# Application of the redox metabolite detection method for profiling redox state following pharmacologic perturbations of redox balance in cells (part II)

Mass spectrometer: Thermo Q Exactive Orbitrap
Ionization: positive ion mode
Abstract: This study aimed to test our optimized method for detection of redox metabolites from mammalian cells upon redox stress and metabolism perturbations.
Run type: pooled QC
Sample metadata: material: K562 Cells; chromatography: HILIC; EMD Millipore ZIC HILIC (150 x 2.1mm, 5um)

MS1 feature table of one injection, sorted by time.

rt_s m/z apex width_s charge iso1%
322 166.053 2.2e5 17 - -
322 243.170 2.1e5 13 - -
322 313.142 2.0e5 69 - -
322 114.055 1.9e5 47 - -
322 163.133 1.9e5 220 - -
322 814.630 1.8e5 45 1 56
322 554.334 1.7e5 13 - -
322 805.944 1.5e5 17 1 62
322 138.116 1.5e5 15 - -
322 632.044 1.5e5 26 - -
322 360.362 1.4e5 45 - -
322 174.112 1.4e5 11 - -
322 208.169 1.3e5 90 - -
322 236.149 1.3e5 13 - -
322 514.311 1.3e5 15 - -
322 517.420 1.2e5 13 - -
322 172.152 1.2e5 49 - -
322 193.133 1.1e5 17 - -
322 174.055 1.1e5 15 - -
322 323.030 1.1e5 15 - -
322 178.122 1.1e5 15 - -
322 252.102 1.1e5 13 - -
322 808.582 1.1e5 9 - -
322 132.310 1.0e5 9 - -
322 90.091 9.3e4 26 - -
322 745.591 8.9e4 19 - -
322 509.217 8.7e4 19 - -
322 228.123 8.5e4 43 - -
322 117.091 8.3e4 17 - -
322 567.084 7.8e4 13 - -
322 330.008 7.3e4 34 - -
322 193.143 6.4e4 9 - -
322 308.069 5.8e4 6 - -
322 362.085 4.7e4 9 - -
324 221.092 7.3e5 15 1 15
324 132.109 3.6e5 13 - -
324 226.180 3.1e5 151 - -
324 425.300 3.0e5 19 1 35
324 132.113 2.2e5 9 - -
324 132.091 2.1e5 11 - -
324 236.124 2.1e5 15 - -
324 358.197 2.1e5 11 - -
324 161.096 2.0e5 53 - -
324 231.073 1.9e5 13 - -
324 136.021 1.5e5 45 - -
324 201.123 1.4e5 51 - -
324 444.270 1.2e5 11 - -
324 74.060 1.1e5 53 - -
324 138.122 9.8e4 13 - -
324 560.415 9.4e4 11 - -
324 214.099 8.0e4 9 - -
324 172.133 7.1e4 11 - -
324 293.020 6.7e4 11 - -
326 804.942 4.6e5 34 - -
326 217.118 2.4e5 36 - -
326 320.133 1.6e5 17 - -
326 172.169 1.3e5 24 - -
326 205.118 1.2e5 15 - -
326 482.404 9.2e4 15 - -
326 124.039 6.3e4 9 - -
329 121.072 2.6e5 9 - -
329 86.100 2.0e5 15 - -
329 782.566 8.3e4 17 - -
329 653.102 7.0e4 11 - -
329 272.112 7.0e4 11 - -
329 684.200 6.0e4 11 - -
329 336.325 4.9e4 15 - -
331 204.106 2.0e5 15 - -
331 820.916 1.2e5 13 - -
331 772.969 1.0e5 17 - -
331 332.145 8.3e4 19 - -
331 285.180 7.4e4 11 - -
331 268.103 7.2e4 24 - -
331 170.081 4.9e4 13 - -
333 173.092 6.7e5 19 - -
333 85.028 3.3e5 11 - -
333 689.214 1.5e5 30 - -
333 227.086 1.4e5 15 - -
333 102.091 9.6e4 21 - -
333 219.195 7.1e4 15 - -
333 265.179 6.7e4 9 - -
333 110.035 4.9e4 9 - -
335 204.115 9.8e5 15 - -
335 155.081 4.2e5 15 - -
335 76.076 3.1e5 15 - -
335 216.098 1.8e5 17 - -
335 442.036 1.3e5 13 - -
335 560.470 1.0e5 17 - -
335 374.062 9.2e4 21 - -
335 120.055 7.0e4 24 - -
337 284.196 9.1e5 21 1 17
337 339.263 7.1e5 24 1 19
337 266.088 7.0e5 17 1 11
337 85.028 4.3e5 9 - -
337 431.383 2.0e5 19 - -
337 428.275 1.9e5 19 - -
337 100.112 1.4e5 93 - -
337 464.372 1.4e5 24 - -
337 128.045 1.1e5 11 - -
337 358.233 1.1e5 15 - -
337 176.092 1.0e5 19 - -
337 460.268 9.2e4 15 - -
337 436.342 8.3e4 17 - -
337 74.098 7.3e4 11 - -
337 203.726 5.0e4 11 - -
339 112.050 6.8e5 9 - -
339 202.118 4.0e5 21 - -
339 189.087 1.6e5 34 - -
339 97.991 6.8e4 13 - -
339 192.138 6.0e4 9 - -
339 333.334 5.9e4 11 - -
339 198.123 5.6e4 9 - -
339 131.053 5.3e4 9 - -
341 284.098 6.5e5 26 - -
341 145.049 5.5e5 17 - -
341 116.070 4.4e5 17 - -
341 204.087 1.4e5 21 - -
341 204.199 1.2e5 17 - -
341 710.199 1.0e5 17 - -
341 168.090 9.8e4 11 - -
341 707.538 9.0e4 13 - -
341 89.060 6.5e4 13 - -
341 152.071 6.0e4 11 - -
341 174.040 5.8e4 11 - -
344 228.097 7.3e5 36 - -
344 300.120 5.0e5 17 - -
344 408.970 3.3e5 34 - -
344 160.096 3.0e5 15 - -
344 239.148 2.6e5 183 - -
344 177.058 1.8e5 21 - -
344 231.097 1.4e5 26 - -
344 139.050 8.7e4 21 - -
346 132.096 8.4e5 11 - -
346 132.106 8.1e5 17 - -
346 419.314 8.0e5 477 - -
346 194.084 7.1e5 24 - -
346 86.093 2.6e5 13 - -
346 115.075 2.2e5 17 - -
346 858.895 2.1e5 43 1 37
346 269.124 1.7e5 39 - -
346 514.312 1.4e5 19 - -
346 179.106 1.3e5 90 - -
346 576.409 1.3e5 136 - -
346 106.086 1.3e5 11 - -
346 184.058 1.3e5 15 - -
346 193.154 1.3e5 9 - -
346 206.102 1.2e5 24 - -
346 328.011 1.2e5 73 - -
346 177.113 1.1e5 56 - -
346 252.101 1.1e5 13 - -
346 304.247 8.9e4 24 - -
346 214.099 8.9e4 11 - -
346 84.509 8.4e4 26 - -
346 84.507 8.2e4 24 - -
348 92.110 6.9e5 17 - -
348 118.080 6.0e5 15 - -
348 236.124 3.5e5 17 - -
348 416.260 2.2e5 15 - -
348 554.334 1.7e5 15 - -
348 718.572 1.6e5 13 - -
348 350.181 1.3e5 13 - -
348 342.169 1.3e5 17 - -
348 517.421 1.1e5 13 - -
348 287.221 6.1e4 9 - -
348 132.310 5.5e4 9 - -
350 132.107 1.1e6 11 - -
350 133.099 6.0e5 13 - -
350 176.065 4.5e5 19 - -
350 86.093 3.8e5 9 - -
350 132.109 3.3e5 15 - -
350 137.046 3.3e5 19 - -
350 132.061 2.7e5 15 - -
350 118.079 2.6e5 15 - -
350 176.139 2.4e5 22 - -
350 87.093 2.3e5 11 - -
350 321.201 2.3e5 11 - -
350 298.096 1.8e5 112 - -
350 532.384 1.6e5 92 - -
350 126.053 1.6e5 6 - -
350 432.237 1.4e5 13 - -
350 203.081 1.2e5 30 - -
350 138.116 1.2e5 13 - -
350 594.018 1.2e5 9 - -
350 86.075 1.2e5 13 - -
350 826.923 1.1e5 24 - -
350 399.249 1.1e5 88 - -
350 326.192 1.0e5 11 - -
350 444.269 1.0e5 24 - -
350 444.331 8.8e4 15 - -
350 469.435 8.3e4 9 - -
350 245.065 7.4e4 11 - -
352 440.942 9.4e5 34 1 20
352 118.121 4.1e5 9 - -
352 118.093 3.7e5 13 - -
352 425.300 3.1e5 19 - -
352 132.143 2.1e5 11 - -
352 193.095 1.8e5 45 - -
352 251.000 1.7e5 201 - -
352 371.236 1.6e5 21 - -
352 128.058 1.5e5 15 - -
352 632.969 1.4e5 32 - -
352 366.186 1.2e5 9 - -
352 358.233 1.1e5 35 - -
352 445.977 9.7e4 9 - -
352 198.128 9.6e4 11 - -
352 358.197 7.8e4 9 - -
352 358.294 7.0e4 15 - -
354 170.096 5.0e5 131 - -
354 288.191 3.4e5 19 - -
354 228.232 2.3e5 222 - -
354 257.147 2.1e5 11 - -
354 263.075 1.6e5 19 - -
354 140.068 1.6e5 22 - -
354 312.110 1.1e5 43 - -
354 257.074 1.1e5 11 - -
354 86.060 1.0e5 17 - -
354 456.916 9.7e4 15 - -
354 226.025 6.3e4 11 - -
356 114.091 5.0e5 248 - -
356 118.120 4.6e5 11 - -
356 118.094 3.2e5 11 - -
356 356.279 2.3e5 179 1 30
356 126.066 1.8e5 17 - -
356 118.100 1.7e5 9 - -
356 652.029 1.6e5 65 - -
356 199.169 1.5e5 138 - -
356 159.117 1.1e5 30 - -
356 434.334 1.0e5 19 - -
356 125.036 9.5e4 13 - -
356 718.570 8.3e4 17 - -
359 258.108 1.9e5 19 - -
359 191.164 1.6e5 140 - -
359 372.065 1.0e5 35 - -
359 300.201 9.4e4 28 - -
359 677.240 8.3e4 9 - -
361 174.123 7.0e5 17 - -
361 176.092 1.2e5 28 - -
361 445.977 6.8e4 9 - -
363 150.051 2.7e5 9 - -
363 190.076 1.3e5 13 - -
363 177.113 9.8e4 26 - -
363 436.341 8.9e4 24 - -
363 350.325 6.8e4 13 - -
363 758.218 5.9e4 9 - -
365 158.081 6.0e5 41 - -
365 249.060 3.6e5 22 - -
365 90.066 3.5e5 15 - -
365 178.130 1.4e5 13 - -
365 155.047 9.8e4 11 - -
365 630.953 9.0e4 26 - -
365 413.140 8.9e4 19 - -
367 151.058 3.2e5 19 - -
367 171.028 3.1e5 15 - -
367 337.161 2.8e5 13 - -
367 205.086 2.7e5 17 - -
367 194.022 2.7e5 19 - -
367 287.118 2.5e5 11 - -
367 89.107 1.8e5 82 - -
367 156.051 1.6e5 13 - -
367 215.131 1.6e5 17 - -
367 106.048 1.4e5 15 - -
367 136.021 1.4e5 72 - -
367 150.107 1.1e5 17 - -
367 189.067 9.1e4 11 - -
367 373.143 8.5e4 11 - -
367 85.028 7.8e4 17 - -
367 245.051 7.7e4 15 - -
367 560.469 7.6e4 24 - -
367 134.031 6.6e4 15 - -
367 111.092 6.3e4 9 - -
367 358.294 6.1e4 9 - -
367 74.024 6.1e4 13 - -
367 416.000 5.7e4 9 - -
369 138.048 1.1e6 17 - -
369 409.186 1.1e6 17 1 23
369 146.060 9.7e5 17 1 11
369 159.091 7.2e5 19 1 6
369 160.108 5.3e5 15 - -
369 118.065 4.6e5 17 - -
369 144.081 4.5e5 19 - -
369 132.081 3.5e5 17 - -
369 87.026 2.7e5 13 - -
369 331.001 2.6e5 233 - -
369 238.116 2.1e5 15 - -
369 645.033 2.0e5 17 - -
369 206.094 1.9e5 17 - -
369 170.060 1.9e5 19 - -
369 340.267 1.8e5 30 - -
369 155.068 1.7e5 17 - -
369 158.068 1.6e5 15 - -
369 299.118 1.6e5 17 - -
369 431.168 1.5e5 13 - -
369 198.104 1.4e5 17 - -
369 130.065 1.4e5 17 - -
369 166.107 1.3e5 17 - -
369 105.056 1.2e5 17 - -
369 388.189 1.2e5 15 - -
369 185.165 1.2e5 88 - -
369 208.117 1.1e5 24 - -
369 252.997 1.1e5 110 - -
369 654.950 1.0e5 17 - -
369 234.982 8.9e4 28 - -
369 261.242 8.5e4 9 - -
369 117.057 8.2e4 11 - -
369 115.054 7.1e4 11 - -
369 460.268 7.0e4 20 - -
369 162.112 6.5e4 9 - -
369 170.081 5.9e4 11 - -
369 82.014 5.9e4 15 - -
369 226.159 5.5e4 9 - -
369 211.043 5.1e4 9 - -
372 243.052 8.6e5 19 1 11
372 150.066 2.2e5 11 - -
372 151.055 1.8e5 17 - -
372 109.063 1.6e5 19 - -
372 105.037 1.4e5 13 - -
372 509.217 1.3e5 17 - -
372 162.997 1.2e5 30 - -
372 420.223 1.2e5 17 - -
372 143.073 1.2e5 15 - -
372 782.565 1.1e5 11 - -
372 157.133 1.1e5 74 - -
372 744.589 9.1e4 13 - -
372 150.008 9.1e4 17 - -
372 561.302 6.4e4 11 - -
372 188.175 5.9e4 13 - -
372 438.378 5.5e4 13 - -
374 168.077 7.0e5 26 1 10
374 156.077 4.0e5 39 - -
374 210.061 1.2e5 69 - -
374 159.149 1.1e5 50 - -
374 285.199 1.0e5 26 - -
374 214.126 9.4e4 30 - -
374 125.036 8.9e4 17 - -
374 203.139 8.7e4 11 - -
374 234.185 8.4e4 11 - -
374 416.184 7.9e4 11 - -
374 209.153 7.4e4 26 - -
374 451.006 7.4e4 11 - -
374 174.128 7.0e4 22 - -
374 236.998 6.4e4 11 - -
374 652.935 5.5e4 9 - -
376 138.055 6.3e5 19 - -
376 178.086 3.5e5 13 - -
376 689.213 1.9e5 19 - -
376 174.998 1.9e5 24 - -
376 131.118 6.2e4 11 - -
376 74.060 5.9e4 13 - -
376 256.175 5.7e4 9 - -
376 447.346 5.3e4 11 - -
378 601.334 3.3e5 22 1 40
378 150.077 1.9e5 17 - -
378 159.065 1.2e5 22 - -
378 195.101 7.8e4 11 - -
378 226.025 7.7e4 20 - -
378 151.112 5.0e4 9 - -
380 199.063 1.7e5 13 - -
380 383.399 9.7e4 13 - -
380 235.169 9.1e4 15 - -
380 385.255 7.5e4 30 - -
380 140.002 7.5e4 15 - -
380 569.985 6.8e4 11 - -
382 257.053 4.4e5 9 - -
382 184.060 3.1e5 11 - -
382 174.014 2.8e5 17 - -
382 165.051 2.1e5 22 - -
382 198.087 2.0e5 15 - -
382 202.071 1.9e5 13 - -
382 186.087 1.6e5 11 - -
382 270.217 1.1e5 48 - -
382 124.024 1.1e5 22 - -
382 142.035 7.7e4 13 - -
382 144.138 5.5e4 9 - -
385 709.196 5.4e5 19 1 35
385 413.141 4.7e5 11 - -
385 423.187 4.4e5 11 - -
385 170.117 4.1e5 13 - -
385 115.123 3.7e5 78 - -
385 261.120 2.5e5 26 - -
385 181.053 2.5e5 9 - -
385 230.113 2.3e5 11 - -
385 227.102 1.8e5 17 - -
385 677.242 1.5e5 24 - -
385 182.190 1.4e5 24 - -
385 316.188 1.1e5 9 - -
385 272.112 7.8e4 35 - -
385 132.065 7.8e4 15 - -
385 154.086 6.9e4 50 - -
385 265.179 6.6e4 26 - -
385 274.092 6.3e4 9 - -
385 170.165 5.8e4 11 - -
387 262.128 9.6e5 11 - -
387 397.012 8.9e5 9 - -
387 371.192 7.1e5 9 - -
387 600.074 6.8e5 11 - -
387 102.055 5.4e5 13 - -
387 171.076 5.0e5 9 - -
387 244.079 4.6e5 17 - -
387 204.043 4.4e5 22 - -
387 245.149 4.4e5 11 - -
